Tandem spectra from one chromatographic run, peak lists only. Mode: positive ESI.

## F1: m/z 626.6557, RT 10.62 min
190.9005:8 290.9232:4 393.9707:4 414.9831:4 477.9898:6 478.9925:5 540.0078:6 541.0101:13 542.0115:5 559.0175:4 622.0283:5 623.0303:100 624.0334:54 625.0339:15

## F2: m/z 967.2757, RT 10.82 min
223.0645:13 239.0952:14 281.0519:15 299.0631:22 341.0187:14 355.0710:100 356.0720:33 357.0679:18 359.0293:32 360.0295:12 371.1023:30 372.1011:13 429.0900:49 430.0895:22

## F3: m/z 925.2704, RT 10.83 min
223.0645:19 281.0511:12 285.0095:14 299.0629:30 341.0184:16 355.0710:100 356.0713:35 357.0694:23 359.0281:34 371.1020:42 372.1003:13 373.0983:11 429.0894:34 430.0903:14

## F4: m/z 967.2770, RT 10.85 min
221.0852:12 223.0653:16 225.0440:12 239.0962:14 299.0620:21 341.0182:17 355.0712:100 356.0721:37 357.0681:22 359.0294:28 371.1021:28 429.0896:46 430.0912:20 431.0869:16

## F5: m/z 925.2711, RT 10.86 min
223.0654:22 285.0098:25 299.0636:32 341.0232:14 355.0708:100 356.0702:38 357.0697:16 359.0309:31 360.0292:14 371.1010:45 372.0979:17 373.0945:12 429.0891:33 922.0129:17

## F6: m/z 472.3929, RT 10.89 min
136.0884:5 137.0970:4 152.0850:2 164.0832:37 165.0915:100 166.0949:12 205.1208:20 206.1288:4 207.1035:3 251.0504:3 307.1126:4 430.3823:83 431.3868:37 432.3847:5

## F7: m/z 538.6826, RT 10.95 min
223.0684:8 267.0006:8 281.2972:15 282.2804:100 283.2831:20 299.3064:22 318.7965:10 319.7992:7 363.7901:19 381.8017:14 408.7927:18 426.7977:14 453.7849:7 489.8031:8

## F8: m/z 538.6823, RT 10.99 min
223.0645:11 225.0436:12 281.2957:18 282.2786:100 283.2814:19 299.3073:23 318.7958:19 336.8055:11 355.0711:15 363.7933:21 379.7821:11 381.7995:15 408.7862:17 426.8011:12

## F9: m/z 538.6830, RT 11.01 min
281.2950:15 282.2799:100 283.2818:24 299.3069:14 318.7918:22 336.8034:12 355.0720:11 363.7897:10 381.8088:10 408.7912:15 426.7949:12 444.8077:7 453.7809:8 471.7972:8

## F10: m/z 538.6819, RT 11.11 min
256.2652:9 281.2984:10 282.2805:100 283.2841:25 284.2939:14 299.3083:18 318.7930:25 336.8072:20 355.0724:11 363.7910:19 381.7983:10 408.7908:12 453.7832:19 522.5225:21

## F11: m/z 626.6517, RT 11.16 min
125.9903:8 190.9006:13 269.9378:7 355.0705:12 476.9958:10 478.0029:7 478.9898:8 541.0177:13 542.0192:11 559.0251:10 622.0413:12 623.0292:100 624.0298:75 624.4707:7

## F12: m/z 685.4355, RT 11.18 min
190.9020:1 685.4357:100

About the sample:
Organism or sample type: Acinonyx jubatus
Acquired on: maXis
Study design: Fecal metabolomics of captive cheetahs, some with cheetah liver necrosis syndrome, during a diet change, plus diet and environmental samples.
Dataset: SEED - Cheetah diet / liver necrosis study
